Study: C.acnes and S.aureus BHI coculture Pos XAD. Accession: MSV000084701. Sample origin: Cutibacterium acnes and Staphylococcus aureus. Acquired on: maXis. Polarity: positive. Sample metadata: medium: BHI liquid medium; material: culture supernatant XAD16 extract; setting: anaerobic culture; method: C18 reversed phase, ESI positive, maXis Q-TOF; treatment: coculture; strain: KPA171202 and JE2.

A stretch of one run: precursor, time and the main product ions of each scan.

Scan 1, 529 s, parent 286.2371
mz,intensity
106.0839,6
110.0712,13
121.0149,6
122.0092,8
132.1030,10
138.9890,6
147.0132,5
155.0002,6
155.0197,11
156.9970,8
171.0135,100
172.0146,7
173.0123,13
173.1225,6
183.1819,4
223.1519,7
229.1243,4
237.0984,6

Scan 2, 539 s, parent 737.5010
mz,intensity
101.0702,4
104.0522,4
114.1329,4
160.0313,4
213.0838,4
215.1408,4
229.1517,11
231.1143,4
244.1243,4
245.0579,4
245.1179,6
249.0063,4
267.0064,4
298.1695,4
312.1831,4
381.2842,4
397.1414,4
400.1801,4
417.1761,6
437.1932,6
472.2823,4
737.5022,100

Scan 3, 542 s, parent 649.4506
mz,intensity
120.0883,1
158.9773,2
171.0147,1
174.9715,1
184.0697,1
184.1531,1
206.0791,1
229.0567,1
244.1306,4
259.1158,1
263.1386,1
268.0801,1
270.1076,1
276.1441,1
366.1074,1
391.0960,1
396.2561,1
413.2677,1
457.3003,1
647.3684,1
647.5325,1
649.4485,100

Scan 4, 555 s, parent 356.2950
mz,intensity
95.0848,32
96.9942,46
101.0422,66
112.0672,36
119.0487,87
123.0779,30
123.1181,38
133.0664,94
143.0567,34
147.0829,44
149.0618,86
151.0755,75
161.0219,33
163.0811,34
179.0493,31
208.0764,42
213.1630,100
244.1283,34
272.0304,31
313.2106,37
315.2766,64
316.2660,37

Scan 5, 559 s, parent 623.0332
mz,intensity
269.9355,4
287.9458,4
289.9364,5
290.9279,7
291.9371,4
331.9510,13
333.9481,5
351.9610,14
353.9534,5
373.9638,6
393.9713,28
413.9767,16
415.9705,16
455.9891,22
457.9818,4
475.9939,25
477.9893,41
478.9859,8
540.0064,100
541.0066,14
558.0150,35
623.0314,92

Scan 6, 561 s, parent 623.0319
mz,intensity
287.9488,6
289.9410,11
290.9249,5
329.9586,5
331.9541,13
333.9507,4
351.9598,9
373.9631,5
393.9701,24
395.9670,7
413.9751,19
415.9718,13
455.9858,19
457.9865,5
475.9925,23
477.9877,40
478.9861,5
540.0045,100
541.0059,13
558.0167,38
623.0322,92

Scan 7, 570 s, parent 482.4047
mz,intensity
123.0580,5
133.0834,91
135.1075,4
151.0928,17
158.0988,4
177.1099,47
178.0986,4
195.1212,18
227.0656,5
229.1586,5
237.1144,6
239.1477,20
275.1807,4
283.1747,100
283.2666,5
284.1829,13
371.1357,4
372.1554,4
415.1552,6
435.1958,5
480.2627,7

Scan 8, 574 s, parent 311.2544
mz,intensity
98.0654,5
114.0444,5
121.1033,6
136.0556,5
146.0576,5
182.0746,5
182.1163,5
194.1282,6
195.1794,5
199.0375,6
240.0809,7
249.0628,5
266.1113,5
266.1464,8
281.1869,11
292.1532,5
295.1128,7
296.1165,5
309.2084,5
309.3246,10
311.2545,100

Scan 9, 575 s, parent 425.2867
mz,intensity
120.0812,5
130.0594,5
142.9520,6
147.1134,5
179.0664,5
195.0276,5
205.1354,5
308.1542,5
311.2489,7
319.1573,5
324.3169,7
325.3224,5
425.2866,100

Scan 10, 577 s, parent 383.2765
mz,intensity
112.0770,12
126.0961,8
180.0993,10
206.1138,14
208.1000,12
225.0934,8
225.1590,11
231.1202,8
233.1331,7
234.1118,19
236.1252,16
263.1029,40
263.1402,7
263.1715,8
279.1662,24
291.1664,30
292.1723,13
319.1667,8
336.2309,51
337.2313,22
381.2818,51
383.2726,100

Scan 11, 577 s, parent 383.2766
mz,intensity
126.0921,12
153.0532,6
178.0910,12
181.0958,8
206.1162,7
225.1618,6
226.1685,5
234.1106,18
235.1174,5
236.1276,8
263.0968,24
263.1401,6
264.1123,9
279.1643,9
291.1692,35
292.1712,8
306.2286,4
322.2103,4
336.2249,46
337.2381,13
381.2795,36
383.2761,100

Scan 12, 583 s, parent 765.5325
mz,intensity
261.1170,3
477.1422,2
525.9746,2
608.1416,2
626.1758,3
762.3696,3
763.3102,2
763.4218,2
765.5348,100

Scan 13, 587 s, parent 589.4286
mz,intensity
587.5465,10
589.4272,100

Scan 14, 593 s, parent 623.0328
mz,intensity
287.9467,5
289.9414,7
290.9260,4
291.9358,5
331.9527,11
333.9475,5
351.9577,11
352.9419,4
353.9516,4
393.9694,27
413.9745,15
415.9738,13
455.9863,21
457.9803,8
475.9908,16
477.9873,40
478.9882,6
540.0063,100
541.0100,9
558.0155,34
623.0300,88

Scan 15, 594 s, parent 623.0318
mz,intensity
287.9443,4
289.9454,5
329.9523,6
331.9523,12
351.9598,6
352.9392,5
353.9538,5
393.9727,15
395.9620,5
413.9750,12
415.9733,16
455.9849,20
457.9815,8
475.9911,22
477.9877,34
540.0046,98
541.0082,14
558.0173,38
559.0189,4
623.0341,100

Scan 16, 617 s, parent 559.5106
mz,intensity
180.0203,4
229.1568,7
250.0374,5
263.1386,5
328.1133,5
411.0519,5
415.1111,5
419.9322,4
559.5177,100

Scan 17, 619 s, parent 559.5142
mz,intensity
159.0704,4
184.0736,6
201.1230,4
224.0517,4
225.0391,4
229.1555,9
239.1435,4
251.1418,7
331.1335,4
347.1458,4
347.2138,5
364.2303,5
440.1866,4
462.9758,4
500.2739,5
557.4128,5
559.5158,100

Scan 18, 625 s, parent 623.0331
mz,intensity
245.9379,4
269.9346,6
287.9455,5
289.9423,8
291.9366,6
331.9548,13
351.9584,13
352.9459,5
373.9610,6
393.9674,23
395.9678,5
413.9767,15
415.9699,11
455.9890,19
457.9825,6
475.9908,25
477.9891,40
540.0046,100
541.0073,11
558.0166,34
559.0123,5
623.0311,98

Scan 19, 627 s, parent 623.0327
mz,intensity
125.9919,5
287.9447,4
289.9435,6
329.9540,5
331.9537,16
333.9542,5
351.9599,13
373.9576,6
393.9686,18
413.9777,9
415.9721,8
416.9576,7
455.9899,24
457.9763,8
475.9924,16
477.9882,33
540.0041,100
541.0097,13
558.0153,26
623.0311,97

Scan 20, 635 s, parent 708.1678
mz,intensity
223.0589,24
224.0626,13
230.1618,11
285.0450,12
299.0525,17
300.0613,35
301.0560,15
303.0200,16
311.2941,11
319.1697,10
339.1572,10
355.0687,11
356.0575,16
357.0721,28
360.0284,32
361.0198,27
362.0288,14
366.1982,11
441.1284,10
705.3429,32
706.5049,10
708.1645,100

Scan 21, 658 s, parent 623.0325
mz,intensity
125.9902,7
245.9408,6
270.9843,8
287.9486,8
289.9433,8
329.9495,6
331.9521,7
333.9473,6
351.9636,8
373.9707,7
391.9692,7
393.9692,22
413.9742,9
415.9693,16
455.9864,17
457.9872,7
475.9895,31
477.9844,40
540.0045,100
540.9993,15
558.0211,36
623.0320,68

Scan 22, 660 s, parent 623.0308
mz,intensity
111.0851,5
204.9724,8
229.1569,8
229.9195,6
267.9372,5
287.9491,9
291.9303,5
331.9565,8
333.9609,6
353.9581,5
393.9628,17
413.9854,8
415.9718,24
455.9876,20
457.9921,8
475.9915,20
477.9871,43
540.0043,100
541.0331,10
558.0173,36
621.4245,7
623.0291,96

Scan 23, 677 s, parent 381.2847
mz,intensity
112.0768,15
126.0871,12
176.0631,10
177.0470,7
180.1022,14
206.1158,10
225.1544,11
226.1644,7
234.1122,39
236.1298,22
263.1360,18
267.1173,7
279.1687,26
291.1685,100
292.1854,18
293.1815,11
295.2121,7
313.0345,7
322.2136,11
336.2271,67
337.2267,21
381.2819,88

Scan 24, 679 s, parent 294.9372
mz,intensity
125.0747,14
131.0129,7
135.9757,7
143.0142,6
146.0947,7
156.0403,6
158.9616,19
179.1019,7
193.1281,6
217.9981,7
221.1622,16
226.0719,8
233.0231,8
234.1025,7
237.1176,8
248.1516,13
249.1567,100
250.1672,9
251.0138,9
252.0574,7
254.2821,6
293.1753,13

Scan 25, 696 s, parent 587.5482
mz,intensity
115.9662,6
119.0839,4
132.9868,5
155.0775,5
171.0849,5
177.0501,8
192.0206,5
230.1003,5
243.0411,5
255.0554,6
260.9994,5
308.1338,5
356.1847,5
455.0372,5
587.5479,100

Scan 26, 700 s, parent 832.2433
mz,intensity
167.0550,39
221.0817,12
225.0406,28
226.0436,8
239.0936,75
240.0956,20
241.0907,9
281.0524,10
285.0086,12
299.0598,74
300.0624,20
301.0551,9
355.0685,100
356.0695,35
357.0680,17
359.0287,28
360.0266,9
373.0845,12
415.0329,15
416.0382,10
418.9911,10
429.0898,11

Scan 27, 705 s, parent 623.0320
mz,intensity
165.0512,9
208.9598,10
229.1510,14
250.9141,9
269.9341,15
285.9550,11
287.9449,10
292.9167,13
302.0584,8
329.9594,21
351.9562,16
352.9376,9
393.9688,29
415.9791,21
455.9843,10
457.9815,18
459.0154,9
475.9948,29
477.9846,67
540.0097,77
558.0109,23
623.0276,100

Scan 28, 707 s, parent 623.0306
mz,intensity
177.0498,15
204.1160,12
224.9866,13
289.9449,12
313.0403,12
331.9638,11
333.9546,22
351.9557,19
352.9445,12
393.9847,22
413.9795,30
415.9659,15
416.9522,11
455.9775,14
457.9815,17
475.9970,20
477.9898,44
540.0095,100
541.0215,16
558.0126,68
621.2856,13
623.0323,62

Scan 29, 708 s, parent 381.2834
mz,intensity
112.0814,5
126.0927,14
152.1100,6
158.9615,5
164.1010,6
176.0660,11
178.0852,9
180.0989,17
203.0890,6
204.0964,5
206.1198,15
225.1603,7
234.1126,35
237.1576,8
265.1682,5
279.1680,15
291.1351,7
291.1668,69
292.1740,6
311.1432,5
336.2249,54
381.2829,100

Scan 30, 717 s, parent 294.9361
mz,intensity
125.0709,5
131.0073,7
137.0662,10
158.9647,6
164.9890,8
221.1623,12
237.1120,6
240.1278,4
247.1354,4
247.9669,4
248.1499,4
249.1581,100
250.0753,5
250.1359,5
250.1619,15
293.1971,7

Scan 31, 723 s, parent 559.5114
mz,intensity
173.1424,52
199.0009,50
207.1030,59
216.1342,49
245.0751,65
252.0366,49
266.1293,54
291.1288,48
333.0553,51
334.1631,52
344.9944,48
360.1861,49
424.9872,48
428.1834,53
557.2191,100
557.2776,55

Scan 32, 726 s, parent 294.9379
mz,intensity
123.0603,6
125.0678,6
125.1373,6
131.0094,11
132.0062,6
153.0998,7
158.9632,19
160.0400,8
164.9952,8
194.0737,6
204.1555,7
216.0076,7
221.1702,20
247.1437,7
248.1522,9
249.1596,100
250.1599,17
251.0189,6
269.0717,8
293.1289,8
293.2056,9

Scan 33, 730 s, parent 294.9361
mz,intensity
124.8642,6
125.0692,11
131.0059,7
137.0749,12
158.9627,13
164.9955,9
169.0300,5
217.0076,6
221.1217,7
221.1643,8
237.1580,5
247.1447,8
248.1440,11
249.1589,100
250.1606,22
251.0334,13
252.1182,6
254.2939,5
263.1206,7
270.1060,5
292.2051,6
293.2150,7

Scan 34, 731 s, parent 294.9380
mz,intensity
125.0746,7
137.0674,12
158.9660,9
165.0047,4
192.1206,4
193.1297,7
216.0012,5
221.1239,5
221.1620,18
224.1270,5
233.0205,7
248.1138,4
249.1571,100
250.1597,11
251.0250,7
251.1365,4
274.0518,4
293.2068,5

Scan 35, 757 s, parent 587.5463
mz,intensity
175.0323,18
179.0891,4
193.0859,4
211.0876,5
318.1893,5
346.2769,4
396.1801,5
437.2038,5
456.1786,5
545.2380,5
584.1286,5
585.3893,4
585.4491,7
587.5462,100

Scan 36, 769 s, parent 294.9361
mz,intensity
125.0681,6
131.0085,8
132.0413,5
134.0950,5
137.0659,8
158.0651,4
158.9644,7
164.9996,8
193.1340,15
197.1273,5
221.1650,24
233.0200,5
239.1356,5
249.1085,6
249.1578,100
250.1647,19
251.0321,5
254.2786,7
293.0549,10
293.1037,5
293.1456,5
293.1903,14

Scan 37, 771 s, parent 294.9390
mz,intensity
108.0791,8
131.0051,10
137.0725,9
158.9628,9
165.0649,11
193.1330,9
221.1628,35
222.2171,6
237.1228,5
239.1353,8
249.1577,100
250.1622,26
251.0338,7
251.1779,6
293.1788,6

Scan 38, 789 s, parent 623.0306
mz,intensity
125.9888,4
287.9414,3
289.9417,8
290.9267,4
291.9385,4
331.9531,11
351.9565,5
352.9455,4
354.9326,3
393.9729,17
413.9733,12
415.9716,13
455.9865,20
457.9794,5
475.9955,19
477.9892,32
478.9847,5
540.0061,80
541.0056,8
558.0161,25
559.0150,4
623.0308,100

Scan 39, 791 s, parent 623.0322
mz,intensity
247.9304,4
289.9429,8
331.9522,15
333.9480,6
351.9597,6
353.9566,8
393.9695,23
395.9636,5
413.9772,12
415.9716,10
455.9868,23
457.9772,4
475.9904,23
477.9900,38
478.9957,5
495.9991,4
540.0057,100
541.0083,13
558.0174,36
559.0168,5
623.0339,99

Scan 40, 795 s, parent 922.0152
mz,intensity
126.0553,5
128.0751,5
183.1118,5
186.0769,10
245.1172,7
253.1549,4
274.0964,12
428.2103,5
545.8097,6
601.8195,6
619.2109,5
622.0296,13
638.3478,5
714.1418,4
739.0334,5
785.5336,6
828.1940,5
861.6015,5
871.5889,5
883.3001,5
901.9626,4
922.0151,100

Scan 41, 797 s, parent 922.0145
mz,intensity
136.0589,5
212.0979,5
227.1083,5
244.1301,8
292.0972,6
356.1077,5
358.2103,6
516.3668,5
531.8198,5
595.6014,5
622.0240,11
669.2751,5
671.5536,5
690.0185,5
701.3824,5
705.8962,5
705.9777,5
730.9086,6
805.5818,5
821.8275,5
846.5688,5
922.0146,100

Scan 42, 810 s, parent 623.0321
mz,intensity
204.9718,4
287.9449,4
289.9434,9
290.9286,5
331.9556,13
351.9578,7
353.9576,5
373.9639,4
393.9696,21
395.9669,5
413.9762,15
415.9714,14
455.9870,21
457.9849,8
475.9914,23
477.9889,37
478.9917,5
540.0058,98
541.0086,13
558.0153,33
602.0214,4
623.0327,100

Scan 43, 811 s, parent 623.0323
mz,intensity
269.9354,5
287.9479,4
289.9415,6
311.9464,4
331.9517,11
333.9466,4
351.9592,9
373.9636,4
393.9695,24
395.9637,4
413.9767,13
415.9728,14
455.9879,18
457.9815,6
475.9937,20
477.9898,39
478.9897,5
540.0055,91
541.0082,12
558.0151,33
559.0194,5
623.0328,100

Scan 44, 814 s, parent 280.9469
mz,intensity
97.0631,5
99.0782,6
119.0830,9
150.9427,12
168.9560,17
186.9673,24
202.9420,19
204.9769,100
205.9850,11
214.9857,6
218.1099,5
222.9856,8

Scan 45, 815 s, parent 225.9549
mz,intensity
94.9877,9
96.9621,5
105.9332,7
106.0746,6
112.9990,100
116.9706,7
117.9379,6
132.9574,5
136.9104,6
138.9698,5
154.9167,8
155.9749,8
166.9816,5
172.9273,8
181.9469,6
186.9666,7
188.9287,6
189.9412,5
190.9636,11
192.8924,6
192.9409,7
202.9403,15

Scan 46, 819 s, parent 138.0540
mz,intensity
107.0472,42
118.9199,100
124.0682,45

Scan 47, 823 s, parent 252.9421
mz,intensity
115.9605,5
133.9743,6
152.8981,7
156.0765,8
158.9193,6
163.8957,6
166.9709,6
170.9204,9
171.9199,22
172.9288,18
185.9319,7
188.9252,42
202.9401,100
203.9127,12
204.9777,15
206.9340,36
219.9536,7
220.9515,17
222.9465,8
230.9298,8
236.9378,5
247.9424,5

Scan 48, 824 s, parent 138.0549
mz,intensity
110.0611,22
118.9227,100
128.9498,19

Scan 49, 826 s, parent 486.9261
mz,intensity
113.0572,5
152.0591,5
186.9650,9
197.1331,8
204.9783,51
244.9284,5
262.9396,14
280.9526,27
282.9101,9
284.9553,6
295.9122,6
296.9171,6
298.8364,6
298.9607,100
313.9228,8
314.9323,5
352.8737,6
370.8957,6
